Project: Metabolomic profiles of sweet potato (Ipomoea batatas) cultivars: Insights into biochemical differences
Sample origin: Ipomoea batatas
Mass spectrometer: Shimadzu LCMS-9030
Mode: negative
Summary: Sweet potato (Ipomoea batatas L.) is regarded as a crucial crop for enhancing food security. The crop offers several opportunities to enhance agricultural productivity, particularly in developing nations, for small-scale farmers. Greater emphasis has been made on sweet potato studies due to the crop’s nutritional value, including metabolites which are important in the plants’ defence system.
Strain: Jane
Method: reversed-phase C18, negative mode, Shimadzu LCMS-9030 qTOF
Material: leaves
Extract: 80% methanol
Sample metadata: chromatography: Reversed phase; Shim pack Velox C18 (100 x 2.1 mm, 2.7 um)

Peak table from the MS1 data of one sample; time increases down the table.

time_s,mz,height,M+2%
442,447.2037,1.0e3,-
442,578.2064,9.7e2,-
442,445.8145,2.3e3,-
442,446.5999,1.8e3,-
442,596.4129,1.3e3,-
442,433.3341,1.2e3,-
442,481.8686,1.2e3,-
442,492.0922,1.1e3,-
442,938.4563,8.8e2,-
442,134.8943,3.4e3,-
442,445.8549,3.0e3,-
442,445.7628,2.6e3,-
442,944.5035,2.1e3,-
442,477.4005,1.9e3,-
442,446.8034,1.8e3,-
442,649.1990,1.6e3,-
442,136.8914,1.5e3,-
442,477.7643,1.1e3,-
442,448.0137,8.9e2,-
443,595.4350,2.9e3,-
443,503.1960,2.3e3,37
443,446.6479,1.8e3,-
443,481.4868,1.6e3,-
443,544.1620,1.4e3,-
443,565.1934,1.3e3,-
443,445.6975,1.2e3,-
443,685.2212,9.1e2,-
443,575.1970,8.9e2,-
443,445.6821,2.6e3,-
443,446.0760,2.3e3,-
443,446.8364,1.9e3,-
443,481.9255,1.8e3,-
443,447.6941,1.7e3,-
443,600.1650,1.6e3,-
443,445.6514,1.4e3,-
443,447.6416,1.1e3,-
443,879.4819,2.6e3,-
443,445.9701,2.2e3,-
443,446.3910,2.1e3,-
443,278.1612,1.8e3,-
443,446.5718,1.8e3,-
443,599.1707,1.7e3,-
443,446.0238,1.7e3,-
443,579.1974,1.6e3,-
443,481.6681,1.4e3,-
443,529.3077,1.3e3,-
443,481.1812,1.2e3,-
443,559.2025,9.2e2,-
443,482.3814,2.5e3,-
443,950.4869,2.4e3,-
443,446.7463,2.1e3,-
443,446.6724,2.0e3,-
443,915.4933,1.8e3,-
443,528.1597,1.8e3,-
443,446.3248,1.6e3,-
443,446.1448,1.2e3,-
443,445.6356,1.1e3,-
443,447.6687,9.2e2,-
443,481.6318,9.2e2,-
444,446.6273,2.6e3,-
444,446.2030,2.0e3,-
444,446.6979,1.9e3,-
444,555.3998,1.7e3,-
444,586.1628,1.4e3,-
444,964.5291,1.3e3,-
444,446.0980,1.2e3,-
444,580.1294,9.1e2,-
444,448.0808,8.9e2,-
444,481.7845,2.7e3,-
444,481.4931,1.9e3,-
444,482.1397,1.2e3,-
444,902.4749,1.1e3,-
444,447.0688,1.1e3,-
444,980.5262,1.0e3,-
444,446.4944,1.9e3,-
444,445.8084,1.7e3,-
444,446.5219,1.7e3,-
444,543.1672,1.6e3,-
444,446.1709,1.6e3,-
444,446.8950,1.1e3,-
444,482.8007,1.1e3,-
444,445.5744,2.2e3,-
444,446.0011,2.0e3,-
444,476.2159,1.9e3,-
444,555.9558,1.5e3,-
444,446.1138,1.2e3,-
444,446.8675,1.1e3,-
444,446.9716,9.6e2,-
444,447.6100,9.3e2,-
444,901.4655,9.2e2,-
444,564.1360,3.3e3,46
444,958.5443,2.1e3,-
444,445.8993,1.9e3,-
444,482.0296,1.1e3,-
444,555.5189,1.1e3,-
444,481.9371,8.9e2,-
445,556.4962,2.2e3,-
445,963.5241,2.2e3,-
445,482.3554,1.4e3,-
445,482.5163,8.8e2,-
445,555.8706,2.4e3,-
445,556.4058,2.3e3,-
445,445.9186,1.8e3,-
445,579.1901,1.5e3,-
445,482.8294,1.5e3,-
445,555.4848,1.2e3,-
445,893.4883,9.5e2,-
445,556.8609,1.9e3,-
445,447.0996,1.5e3,-
445,583.1861,1.5e3,-
445,445.6050,1.5e3,-
445,595.1758,1.3e3,-
445,481.5193,9.5e2,-
445,556.2330,2.9e3,-
445,476.4007,2.7e3,-
445,555.5276,2.4e3,-
445,555.7424,2.2e3,-
445,556.7201,1.8e3,-
445,555.8084,1.8e3,-
445,557.3940,1.5e3,-
446,555.5402,2.5e3,-
446,556.1152,2.4e3,-
446,482.4077,1.8e3,-
446,557.1070,1.4e3,-
446,447.1735,1.1e3,-
446,557.9384,1.0e3,-
446,482.1568,9.3e2,-
446,555.8884,2.1e3,-
446,445.7093,1.9e3,-
446,445.5460,1.9e3,-
446,556.9159,1.7e3,-
446,557.8633,1.7e3,-
446,555.7066,1.6e3,-
446,710.3554,1.3e3,-
446,613.2446,1.0e3,-
446,557.0356,1.8e3,-
446,555.6598,1.6e3,-
446,557.9999,1.2e3,-
446,557.9686,9.1e2,-
446,446.6466,2.2e3,-
446,556.8880,2.0e3,-
446,445.5999,1.8e3,-
446,655.2109,1.5e3,-
447,556.8080,2.2e3,-
447,555.7819,1.9e3,-
447,555.5941,1.3e3,-
447,557.9097,1.2e3,-
447,607.2490,1.2e3,-
447,556.7482,1.2e3,-
447,548.1664,1.0e3,-
447,529.2246,8.8e2,-
447,482.3879,2.4e3,-
447,555.6035,1.7e3,-
447,481.5493,1.5e3,-
447,555.6283,1.3e3,-
447,555.6990,2.4e3,-
447,446.7744,2.0e3,-
447,555.8176,2.0e3,-
447,572.2934,1.7e3,-
447,447.0357,1.1e3,-
447,482.7233,9.9e2,-
447,555.0786,2.7e3,-
447,557.0021,2.4e3,-
447,555.9921,2.0e3,-
447,695.2079,1.6e3,-
447,445.6515,1.4e3,-
447,595.4524,9.6e2,-
447,556.9703,1.9e3,-
447,445.8066,1.9e3,-
447,555.7577,1.3e3,-
447,557.8344,9.0e2,-
448,445.8752,1.8e3,-
448,557.0719,1.5e3,-
448,445.9913,1.4e3,-
448,482.8554,1.0e3,-
448,557.8107,9.0e2,-
448,556.5403,2.3e3,-
448,557.1375,1.6e3,-
448,556.0445,1.5e3,-
448,625.2749,1.5e3,-
448,556.2474,1.1e3,-
448,558.4238,9.5e2,-
448,556.4473,3.0e3,-
448,557.1613,2.0e3,-
448,555.6852,1.8e3,-
448,555.7997,1.8e3,-
448,556.6896,1.5e3,-
448,481.9863,8.9e2,-
448,657.2119,8.8e2,-
448,556.0795,3.1e3,-
449,446.3490,2.8e3,-
449,445.7883,1.4e3,-
449,445.4179,1.2e3,-
449,696.2117,1.1e3,-
449,481.7935,9.0e2,-
449,555.8333,2.3e3,-
449,556.5255,2.0e3,-
449,555.7283,1.6e3,-
449,445.6207,1.5e3,-
449,481.9044,1.0e3,-
449,627.2243,1.0e3,-
449,481.8398,9.9e2,-
449,556.5709,1.6e3,-
449,556.7768,1.5e3,-
449,446.0358,1.0e3,-
449,445.8680,2.7e3,-
449,556.6102,1.3e3,-
449,445.5117,1.1e3,-
450,556.1765,3.4e3,-
450,555.9360,1.6e3,-
450,446.0696,1.2e3,-
450,557.4812,1.2e3,-
450,278.1420,9.2e2,-
450,556.1475,3.4e3,-
450,556.4040,2.5e3,-
450,445.5984,2.2e3,-
450,446.4215,1.2e3,-
450,446.1735,1.1e3,-
450,555.5308,2.9e3,-
450,446.0216,1.5e3,-
450,556.0168,2.3e3,-
450,585.1555,1.3e3,-
450,481.3620,1.3e3,-
450,709.2193,9.5e2,-
450,481.7605,8.9e2,-
451,556.2044,3.1e3,-
451,555.5194,1.9e3,-
451,433.3617,8.8e2,-
451,555.9710,2.0e3,-
451,555.7938,1.7e3,-
451,445.5879,1.7e3,-
451,445.7151,2.3e3,-
451,567.3511,1.9e3,-
451,555.8732,1.7e3,-
451,445.9585,1.5e3,-
451,555.9909,1.3e3,-
451,966.5863,1.3e3,-
452,353.2492,2.4e3,-
452,555.7711,1.6e3,-
452,853.4659,1.1e3,-
452,447.3349,9.5e2,-
452,893.4888,9.4e2,-
452,553.2702,9.0e2,-
452,445.8525,1.8e3,-
452,556.5614,1.4e3,-
452,278.1613,1.0e3,-
452,556.0694,2.2e3,-
452,635.2520,2.1e3,-
452,555.5399,2.0e3,-
452,409.2301,1.0e3,-
452,557.8599,8.8e2,-
452,543.2140,2.4e3,-
452,481.8279,2.2e3,-
452,481.4839,2.2e3,-
452,481.7354,1.9e3,-
452,445.9171,1.5e3,-
452,459.2515,1.4e3,-
452,445.8682,1.2e3,-
452,482.0045,1.0e3,-
452,445.4629,9.6e2,-
452,555.6601,2.1e3,-
452,555.9459,1.7e3,-
452,446.0976,1.6e3,-
452,555.5057,1.1e3,-
453,556.4476,2.6e3,-
453,555.7143,1.5e3,-
453,481.8370,1.5e3,-
453,433.3495,1.4e3,-
453,481.5204,1.4e3,-
453,481.6037,1.3e3,-
453,367.2645,1.1e3,-
453,556.9744,1.0e3,-
453,446.0087,1.2e3,-
453,481.6384,1.2e3,-
453,482.2241,9.2e2,-
453,555.1062,3.5e3,-
453,481.8474,1.6e3,-
453,600.1588,1.0e3,-
453,555.8391,2.6e3,-
453,556.0800,2.1e3,-
453,557.4181,1.7e3,-
453,557.4840,1.4e3,-
453,445.6032,1.3e3,-
453,556.6597,1.1e3,-
453,928.5069,1.1e3,-
454,446.3738,2.6e3,-
454,556.1230,2.0e3,-
454,481.8027,1.9e3,-
454,482.7773,1.5e3,-
454,482.0670,1.2e3,-
454,446.1412,1.0e3,-
454,481.4733,9.5e2,-
454,555.6834,2.1e3,-
454,481.8899,1.8e3,-
454,445.7729,9.3e2,-
454,964.5276,3.2e3,-
454,557.1655,1.5e3,-
454,482.3550,1.4e3,-
454,485.2726,9.1e2,-
454,556.0978,3.4e3,-
454,927.5026,2.0e3,-
454,481.8204,1.7e3,-
454,555.7489,1.6e3,-
454,445.9461,1.8e3,-
454,555.6015,1.7e3,-
454,446.1104,9.8e2,-
454,483.0618,9.7e2,-
454,482.2224,9.5e2,-
455,985.5061,2.9e3,-
455,556.1139,2.8e3,-
455,481.9114,2.3e3,-
455,481.9861,2.0e3,-
455,556.2323,1.9e3,-
455,481.6662,1.9e3,-
455,481.7540,1.7e3,-
455,482.0381,1.5e3,-
455,482.1890,1.5e3,-
455,445.8954,1.4e3,-
455,482.9216,1.3e3,-
455,482.7039,9.3e2,-
455,481.7837,1.6e3,-
455,482.6200,1.4e3,-
455,482.5938,1.2e3,-
455,482.1711,1.8e3,-
455,482.8560,1.7e3,-
455,555.8209,1.3e3,-
455,555.9645,2.8e3,-
455,327.1834,2.4e3,-
455,445.4698,1.9e3,-
455,482.7499,1.4e3,-
455,564.1811,1.3e3,-
455,555.6589,1.2e3,-
455,483.1630,1.1e3,-
455,446.0841,1.1e3,-
455,481.8982,1.0e3,-
456,445.3625,2.9e3,-
456,481.7210,2.5e3,-
456,481.5423,1.3e3,-
456,445.8154,9.7e2,-
456,556.4160,3.2e3,-
456,446.3460,2.8e3,-
456,481.7695,1.1e3,-
456,621.1764,9.5e2,-
456,617.2335,3.3e3,-
456,427.1644,2.9e3,-
456,481.6397,2.0e3,-
456,482.5653,1.3e3,-
456,381.1618,1.2e3,-
456,112.9852,1.0e3,-
456,556.0678,2.5e3,-
456,408.1614,2.5e3,-
456,481.9496,2.4e3,-
456,556.4465,2.2e3,-
456,481.8678,1.7e3,-
456,555.8578,1.5e3,-
456,481.5817,1.4e3,-
456,445.9563,1.1e3,-
456,482.6985,1.0e3,-
457,481.6911,1.5e3,-
457,481.7413,1.5e3,-
457,279.2331,2.1e3,-
457,482.7052,1.8e3,-
457,685.2213,1.5e3,-
457,557.1901,1.5e3,-
457,353.1432,9.6e2,-
457,556.9413,2.9e3,-
457,481.6315,2.2e3,-
457,556.0457,2.1e3,-
457,555.8003,1.3e3,-
457,429.1604,1.2e3,-
457,616.3820,9.6e2,-
457,617.3723,9.5e2,-
457,401.1330,9.4e2,-
457,715.3718,3.5e3,-
457,481.8384,1.6e3,-
457,482.6750,1.4e3,-
457,325.2871,1.3e3,-
457,482.6459,1.2e3,-
457,555.6745,1.1e3,-
457,144.9231,2.3e3,-
457,555.4831,1.8e3,-
457,753.2080,8.8e2,-
458,555.5404,3.3e3,-
458,445.8460,1.5e3,-
458,482.1947,1.3e3,-
458,557.3937,1.1e3,-
458,556.1554,2.3e3,-
458,445.6789,1.5e3,-
458,482.2219,1.4e3,-
458,661.3980,1.3e3,-
458,481.8186,1.1e3,-
458,557.1090,1.0e3,-
458,555.8767,9.3e2,-
458,483.1953,9.0e2,-
458,482.0124,1.8e3,-
458,482.4895,1.7e3,-
458,716.3749,1.6e3,-
458,482.8015,1.4e3,-
458,556.4782,1.4e3,-
458,380.1611,3.3e3,-
